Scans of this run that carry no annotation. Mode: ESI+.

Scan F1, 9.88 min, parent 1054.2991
Product m/z	1054.292	355.070	429.088	503.107	281.052	221.085	1037.269	577.125	341.018	415.036	295.103	299.062	369.122	1050.896	207.032	489.055	266.999	239.095	359.030	799.182	225.043	400.983
I	1.00	0.29	0.20	0.18	0.13	0.09	0.09	0.06	0.06	0.05	0.04	0.04	0.03	0.02	0.02	0.01	0.01	0.01	0.01	0.01	0.01	0.01

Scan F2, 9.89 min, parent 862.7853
Product m/z	862.776	575.503	88.113	577.517	603.533	549.488	845.719	551.500	563.474	589.480	547.473
I	1.00	0.27	0.20	0.18	0.12	0.08	0.05	0.04	0.02	0.01	0.01

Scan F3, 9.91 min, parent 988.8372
Product m/z	988.827	88.113	893.497	907.523	925.529	824.681	677.552	599.511	971.631	953.575	823.480	928.638	971.712	907.558	971.746	631.481	88.078
I	1.00	0.10	0.05	0.05	0.04	0.04	0.04	0.04	0.03	0.02	0.02	0.02	0.01	0.01	0.01	0.01	0.01

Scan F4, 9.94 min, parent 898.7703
Product m/z	898.764	881.739	599.499	547.471	601.510	573.485	600.498	602.514	603.512	604.533	575.494	811.612	627.512	598.487	545.489	545.452	653.520	577.512	625.432	895.899	576.497	863.794
I	1.00	0.12	0.09	0.08	0.08	0.07	0.06	0.06	0.03	0.02	0.01	0.01	0.01	0.01	0.01	0.01	0.01	0.01	0.01	0.01	0.01	0.01

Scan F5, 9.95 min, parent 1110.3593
Product m/z	74.097	1106.770	184.072	71.062
I	1.00	0.55	0.30	0.21

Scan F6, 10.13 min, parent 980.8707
Product m/z	980.862	102.129	963.729	655.485	291.233	945.797	601.510	977.703
I	1.00	0.29	0.18	0.02	0.02	0.01	0.01	0.01

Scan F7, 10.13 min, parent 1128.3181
Product m/z	1128.313	429.090	355.071	503.108	1111.289	281.052	221.085	341.019	295.104	577.127	369.123	415.037	299.062	1124.670	651.144	207.033	1095.254	359.029	489.056	239.095	267.000	873.203
I	1.00	0.23	0.21	0.10	0.09	0.07	0.06	0.04	0.04	0.03	0.03	0.03	0.02	0.02	0.02	0.01	0.01	0.01	0.01	0.01	0.01	0.01

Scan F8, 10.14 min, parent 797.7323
Product m/z	797.735	523.464	524.467	497.447	580.530	552.499	551.496	522.461	579.524	496.444	498.450	495.441	525.478	521.456	578.527	550.492	577.516	526.484	549.489	553.510	554.506	184.071
I	1.00	0.16	0.13	0.11	0.10	0.09	0.09	0.08	0.08	0.07	0.07	0.05	0.05	0.04	0.04	0.04	0.03	0.03	0.03	0.02	0.01	0.01

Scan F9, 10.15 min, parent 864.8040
Product m/z	864.796	88.113	577.519	551.501	605.551	549.483	599.506	847.739	561.480	847.715	575.503	591.490	565.475	861.986	563.508	622.496	579.548
I	1.00	0.21	0.15	0.09	0.02	0.01	0.01	0.01	0.01	0.01	0.01	0.01	0.01	0.01	0.01	0.01	0.01

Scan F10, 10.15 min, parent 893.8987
Product m/z	88.113	828.649	858.711	893.896	89.116	578.523	876.717	606.542	580.526	890.924	878.709	876.741	605.548	577.500	576.496	876.830	605.527	806.586	620.516	323.098	604.554	599.478
I	1.00	0.39	0.35	0.31	0.29	0.29	0.28	0.22	0.20	0.18	0.16	0.16	0.14	0.13	0.13	0.11	0.10	0.10	0.09	0.09	0.08	0.08

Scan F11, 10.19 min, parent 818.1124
Product m/z	518.529	184.071	800.790	573.499	520.552	551.518	521.469	252.271	800.761	537.481	523.466	518.506	523.488	490.249	186.081	537.498	521.449	509.454
I	1.00	0.44	0.36	0.36	0.29	0.20	0.20	0.18	0.18	0.15	0.15	0.15	0.10	0.10	0.06	0.05	0.05	0.05

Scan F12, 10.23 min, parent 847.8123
Product m/z	550.491	574.492	576.507	602.524	549.488	548.477	573.489	575.504	547.473	830.732	601.521	552.508	551.504	578.524	812.722	604.540	845.033	577.518	263.237	313.275
I	1.00	0.96	0.82	0.69	0.68	0.66	0.56	0.46	0.40	0.35	0.30	0.20	0.11	0.11	0.08	0.07	0.07	0.05	0.05	0.03

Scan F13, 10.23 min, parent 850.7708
Product m/z	850.768	576.500	550.488	551.492	552.496	577.507	575.497	549.487	578.514	574.490	553.502	602.524	579.521	548.477	833.738	604.529	603.523	573.493	605.534	547.478	601.525	815.672
I	1.00	0.15	0.12	0.12	0.10	0.10	0.08	0.07	0.07	0.06	0.06	0.04	0.04	0.04	0.04	0.04	0.03	0.03	0.02	0.02	0.02	0.02

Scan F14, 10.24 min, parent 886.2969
Product m/z	886.293	581.834	613.894	867.834	599.501	575.501	601.518	573.486	577.511	855.743	582.836	564.505	580.828	587.497	869.758	612.885	590.520	263.239	868.745	588.503	264.270	600.504
I	1.00	0.63	0.32	0.14	0.14	0.13	0.10	0.09	0.06	0.06	0.05	0.04	0.04	0.03	0.03	0.03	0.03	0.03	0.03	0.02	0.02	0.02

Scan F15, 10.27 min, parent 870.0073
Product m/z	782.581	184.072	855.741	782.539	597.484	599.499	853.697	782.553	588.601	572.568	548.468	269.243	575.505	573.503	88.111	599.517	233.187
I	1.00	0.34	0.32	0.29	0.27	0.20	0.18	0.13	0.13	0.10	0.10	0.07	0.07	0.07	0.06	0.05	0.04

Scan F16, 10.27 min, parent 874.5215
Product m/z	576.505	577.509	601.510	600.507	857.749	575.499	574.491	599.503	578.523	579.525	603.526	602.522	573.487	839.739	856.746	871.959	263.237	264.240	261.222
I	1.00	0.93	0.80	0.79	0.71	0.63	0.34	0.26	0.25	0.24	0.20	0.18	0.11	0.10	0.08	0.06	0.05	0.04	0.03

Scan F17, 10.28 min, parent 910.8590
Product m/z	892.846	589.517	893.756	611.501	601.515	563.503	625.517	612.605	613.519	637.518	599.501	577.516	651.531	623.504	264.268	603.531	575.502	587.506	881.760	339.291	287.239	606.619
I	1.00	0.63	0.37	0.24	0.21	0.18	0.18	0.17	0.16	0.14	0.14	0.12	0.12	0.11	0.09	0.08	0.07	0.07	0.05	0.05	0.05	0.04

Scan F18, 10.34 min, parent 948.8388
Product m/z	603.535	649.519	601.520	931.774	627.535	651.534	625.519	339.290	675.534	311.238	647.505	945.749	575.500	313.256	293.228
I	1.00	0.50	0.48	0.34	0.19	0.16	0.10	0.07	0.06	0.06	0.04	0.04	0.04	0.04	0.03

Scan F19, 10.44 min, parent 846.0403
Product m/z	758.570	546.561	184.074	828.826	252.269	759.544	547.488	574.600	549.499	572.568	577.510
I	1.00	0.28	0.23	0.14	0.08	0.06	0.05	0.04	0.04	0.04	0.03

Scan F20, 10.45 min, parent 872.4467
Product m/z	575.504	599.502	551.504	855.741	577.519	573.486	601.517	313.276	870.006	605.547	579.532	627.542	287.236	549.489	785.606	571.478	239.235	269.222
I	1.00	0.93	0.65	0.37	0.34	0.33	0.21	0.09	0.05	0.05	0.05	0.05	0.04	0.04	0.04	0.04	0.03	0.03

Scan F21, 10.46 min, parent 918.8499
Product m/z	613.891	614.896	612.885	918.847
I	1.00	0.43	0.10	0.09

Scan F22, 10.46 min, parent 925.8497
Product m/z	604.539	603.535	908.779	578.523	626.522	624.507	577.519	628.537	625.518	652.537	623.503	627.534	287.238	606.552	203.180	269.227	651.535	922.826	339.289	288.241	341.306	890.765
I	1.00	0.55	0.54	0.39	0.38	0.26	0.24	0.24	0.18	0.17	0.13	0.10	0.10	0.08	0.07	0.06	0.06	0.06	0.06	0.05	0.05	0.05

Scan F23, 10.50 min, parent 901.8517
Product m/z	602.521	604.536	601.517	884.777	603.534	600.507	628.539	599.503	578.523	866.768	627.535	577.519	606.551	898.910	576.507	263.238	339.290	605.553	265.253	575.504	340.293	264.241
I	1.00	0.78	0.75	0.70	0.62	0.41	0.26	0.26	0.18	0.13	0.12	0.11	0.09	0.09	0.07	0.06	0.06	0.05	0.05	0.05	0.03	0.03

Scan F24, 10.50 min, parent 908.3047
Product m/z	602.521	604.535	603.534	601.514	600.505	578.521	599.501	605.843	606.841	627.534	628.541	607.855	608.861	884.767	604.834	577.521	603.825	88.113	625.510	605.546	609.873	606.540
I	1.00	0.89	0.85	0.84	0.59	0.37	0.34	0.33	0.29	0.27	0.25	0.24	0.23	0.23	0.21	0.20	0.19	0.19	0.14	0.13	0.12	0.11

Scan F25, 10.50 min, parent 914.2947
Product m/z	610.873	609.867	611.880	612.885	895.866	613.889	608.862	592.540	264.270	615.623	896.874
I	1.00	0.86	0.77	0.42	0.32	0.18	0.08	0.05	0.04	0.04	0.04

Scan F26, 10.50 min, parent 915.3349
Product m/z	915.333	611.880	610.873	612.886	613.891	609.865	896.863	614.896
I	1.00	0.41	0.38	0.24	0.09	0.04	0.02	0.01

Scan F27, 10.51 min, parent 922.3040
Product m/z	922.301	616.898	617.899	615.899	614.898	611.883	612.885	610.871	919.373	633.873	601.520	577.512
I	1.00	0.05	0.03	0.03	0.02	0.02	0.02	0.02	0.01	0.01	0.01	0.01

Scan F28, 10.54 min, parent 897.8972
Product m/z	563.504	589.522	603.531	577.523	575.504	600.606	810.603	88.113	598.602	565.508	591.531	880.857	576.498	600.516	565.535	549.485	89.115	561.499	250.251	880.751	577.501	600.505
I	1.00	0.88	0.62	0.47	0.46	0.42	0.41	0.30	0.28	0.22	0.22	0.17	0.14	0.14	0.14	0.11	0.09	0.09	0.09	0.08	0.08	0.07

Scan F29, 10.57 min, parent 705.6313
Product m/z	369.358	705.632	147.118	184.079	243.224	59.064	193.201	161.131	189.168	273.263	175.144
I	1.00	0.42	0.20	0.13	0.08	0.07	0.07	0.06	0.05	0.04	0.03

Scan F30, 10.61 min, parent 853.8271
Product m/z	579.525	580.528	553.510	578.521	554.513	552.504	551.498	577.517	608.558
I	1.00	0.89	0.58	0.51	0.41	0.37	0.13	0.10	0.03

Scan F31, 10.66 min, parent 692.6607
Product m/z	370.355	371.359	369.351	675.600
I	1.00	0.66	0.43	0.04

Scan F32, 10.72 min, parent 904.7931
Product m/z	605.540	604.537	603.528	607.557	602.520	606.552	887.796	601.517	631.560	575.502	630.551	578.522	901.913
I	1.00	0.82	0.63	0.35	0.34	0.30	0.14	0.11	0.09	0.06	0.04	0.03	0.03

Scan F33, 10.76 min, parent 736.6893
Product m/z	736.697	88.113	719.571	701.564	701.746	88.078	719.626	719.793	719.694	449.286	659.315	369.350	178.999
I	1.00	0.89	0.21	0.15	0.10	0.09	0.06	0.05	0.04	0.04	0.03	0.03	0.03

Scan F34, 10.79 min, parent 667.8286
Product m/z	370.356	369.352	161.133	147.117
I	1.00	0.72	0.04	0.03

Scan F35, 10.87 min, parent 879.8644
Product m/z	606.553	578.522	580.537	577.518	579.534	605.549	862.787	876.998
I	1.00	0.90	0.86	0.51	0.49	0.49	0.04	0.03

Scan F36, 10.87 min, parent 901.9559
Product m/z	883.771	884.881	602.624	603.537	602.530	601.509	600.511	604.542	602.505	884.771	577.516	605.526	252.268	620.640	604.648	604.518	627.528	605.568	628.534	604.568	604.600	265.248
I	1.00	0.88	0.84	0.80	0.72	0.72	0.53	0.49	0.48	0.46	0.22	0.21	0.17	0.17	0.17	0.15	0.13	0.13	0.11	0.08	0.08	0.07

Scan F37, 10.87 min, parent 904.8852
Product m/z	605.547	603.532	607.562	631.564	577.518	887.804	575.502	901.921	265.253
I	1.00	0.84	0.23	0.22	0.17	0.09	0.05	0.04	0.04

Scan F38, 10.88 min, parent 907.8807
Product m/z	607.557	608.562	606.548	605.541	578.523	634.583	604.538	577.514	633.577	603.530	890.814	609.568	59.063	579.526	610.571	631.564	580.525
I	1.00	1.00	0.89	0.79	0.39	0.35	0.28	0.23	0.19	0.15	0.08	0.07	0.06	0.05	0.04	0.04	0.03

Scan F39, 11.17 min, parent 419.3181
Product m/z	149.025	298.940	275.166	402.341	88.111	85.103	71.087
I	1.00	0.68	0.41	0.30	0.18	0.08	0.04

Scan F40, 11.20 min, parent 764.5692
Product m/z	764.575	579.536	102.129	747.765	184.075	729.784	747.797	617.193	715.732	617.163	88.114	715.750	525.904	491.413	617.172	667.282	631.690	505.563	369.346
I	1.00	0.22	0.11	0.04	0.03	0.03	0.03	0.02	0.02	0.01	0.01	0.01	0.01	0.01	0.01	0.01	0.01	0.01	0.01

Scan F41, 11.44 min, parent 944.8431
Product m/z	944.847	647.576	645.616	623.575	369.348	671.618	927.848	513.457	367.336	603.520	645.555
I	1.00	0.55	0.21	0.19	0.10	0.04	0.04	0.02	0.02	0.02	0.02

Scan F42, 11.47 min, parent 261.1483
Product m/z	98.976	158.995	201.061	159.036	140.004	99.979	160.001	140.986	244.127	220.051	158.976	142.037	141.039	226.155	54.986	200.933	160.036	143.062	141.004
I	1.00	0.49	0.37	0.33	0.28	0.23	0.23	0.18	0.16	0.11	0.10	0.09	0.09	0.08	0.08	0.07	0.07	0.06	0.06

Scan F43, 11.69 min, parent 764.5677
Product m/z	764.571	579.534	102.129	413.267	184.072	617.180	185.079
I	1.00	0.29	0.10	0.02	0.01	0.01	0.01

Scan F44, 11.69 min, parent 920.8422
Product m/z	623.576	920.844	647.579	369.353
I	1.00	0.84	0.22	0.09

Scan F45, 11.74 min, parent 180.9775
Product m/z	121.123	98.976	61.067	139.969	103.957	150.981	122.977	163.962	105.034	81.955	140.003	62.929	102.969	97.961	140.993	103.112	131.965	163.037	61.080	135.080	118.072	98.897
I	1.00	0.82	0.68	0.67	0.55	0.40	0.33	0.31	0.28	0.27	0.26	0.24	0.22	0.21	0.19	0.19	0.19	0.14	0.13	0.13	0.12	0.11

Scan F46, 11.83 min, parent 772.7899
Product m/z	772.790	755.764	475.527	184.073	643.657	279.233	492.552	755.529	298.277	531.516	571.617	279.297	671.692	545.531	197.225	333.355	517.493	111.117
I	1.00	0.83	0.47	0.12	0.08	0.07	0.07	0.05	0.05	0.04	0.04	0.04	0.03	0.03	0.03	0.03	0.03	0.03

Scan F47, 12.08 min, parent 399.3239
Product m/z	399.326	338.968	256.964	381.317	356.977	274.977	339.152	299.163	173.095	382.367	88.112	180.977	234.897	199.072	296.297
I	1.00	0.75	0.27	0.20	0.14	0.09	0.08	0.05	0.05	0.04	0.03	0.03	0.03	0.02	0.02

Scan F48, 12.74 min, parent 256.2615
Product m/z	256.263	163.075	239.137	105.034	154.977	59.052	113.952	133.085	77.040	195.955	89.061	88.114
I	1.00	0.71	0.49	0.28	0.10	0.07	0.06	0.03	0.03	0.03	0.02	0.02

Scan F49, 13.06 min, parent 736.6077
Product m/z	736.608	719.584	701.578	431.282	449.295	179.000	194.995	447.279	683.553	629.279
I	1.00	0.66	0.63	0.22	0.15	0.13	0.10	0.03	0.03	0.02

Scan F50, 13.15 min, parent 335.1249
Product m/z	335.126	149.023	256.964	274.975	88.114	274.941	292.985	57.075	275.087	223.095	231.055	121.029	205.085	154.969	98.974	274.999	71.089	274.924	233.914	215.020	215.039	91.055
I	1.00	0.41	0.22	0.08	0.06	0.05	0.05	0.04	0.04	0.04	0.03	0.03	0.03	0.03	0.03	0.03	0.03	0.03	0.02	0.02	0.02	0.02

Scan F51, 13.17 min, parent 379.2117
Product m/z	214.954	258.969	149.022	379.210	256.964	232.966	319.029	154.933	275.014	172.943	318.997	196.941	257.000	318.950	319.197	337.209	257.966	276.955	88.112	298.013	318.914	362.310
I	1.00	0.61	0.44	0.37	0.29	0.23	0.21	0.20	0.19	0.13	0.13	0.12	0.12	0.11	0.11	0.10	0.10	0.09	0.09	0.09	0.09	0.09

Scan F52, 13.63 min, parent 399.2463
Product m/z	338.969	399.252	256.963	381.317	356.980	382.369	339.155	173.096	299.162	274.977	338.930	199.071	180.978	234.905	338.877	88.112	381.289	269.193	279.056
I	1.00	0.51	0.43	0.29	0.19	0.13	0.11	0.08	0.07	0.07	0.06	0.06	0.06	0.05	0.05	0.05	0.04	0.04	0.04

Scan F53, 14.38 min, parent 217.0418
Product m/z	98.976	157.017	158.013	173.083	155.071	175.986	115.963	133.972	175.028	111.044	180.979	55.056	199.109	54.989	116.988	111.115	157.974	83.051	176.024	156.977	97.991
I	1.00	0.37	0.36	0.21	0.19	0.17	0.08	0.07	0.07	0.07	0.05	0.05	0.05	0.05	0.04	0.04	0.04	0.04	0.04	0.03	0.03

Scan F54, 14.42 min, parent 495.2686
Product m/z	413.266	495.273	301.139	102.128
I	1.00	0.15	0.04	0.04

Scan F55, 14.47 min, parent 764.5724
Product m/z	764.575	579.533	102.128	617.176	184.073	575.504	705.497
I	1.00	0.20	0.11	0.04	0.01	0.01	0.01

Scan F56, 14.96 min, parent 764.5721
Product m/z	764.572	579.533	102.129	617.181	184.072	60.084
I	1.00	0.19	0.11	0.05	0.01	0.01

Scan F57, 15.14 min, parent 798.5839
Product m/z	391.284	798.594	149.023	279.160	167.034	261.147
I	1.00	0.25	0.20	0.09	0.06	0.03

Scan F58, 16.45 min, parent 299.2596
Product m/z	187.000	130.939	243.063	96.952	59.063	180.979	238.938	153.012	57.072	282.280
I	1.00	0.96	0.41	0.16	0.08	0.07	0.07	0.06	0.05	0.03

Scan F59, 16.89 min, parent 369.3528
Product m/z	266.980	369.351	164.954	182.965	192.959	327.074	311.121
I	1.00	0.48	0.28	0.09	0.08	0.04	0.03

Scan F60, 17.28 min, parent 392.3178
Product m/z	149.023	150.027	167.034	280.164	168.038	279.159	71.087
I	1.00	0.50	0.13	0.07	0.07	0.04	0.03

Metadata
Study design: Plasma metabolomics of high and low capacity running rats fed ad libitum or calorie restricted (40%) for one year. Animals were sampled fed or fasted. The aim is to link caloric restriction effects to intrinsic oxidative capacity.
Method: reversed phase LC-QTOF
Run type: pooled QC
Dataset: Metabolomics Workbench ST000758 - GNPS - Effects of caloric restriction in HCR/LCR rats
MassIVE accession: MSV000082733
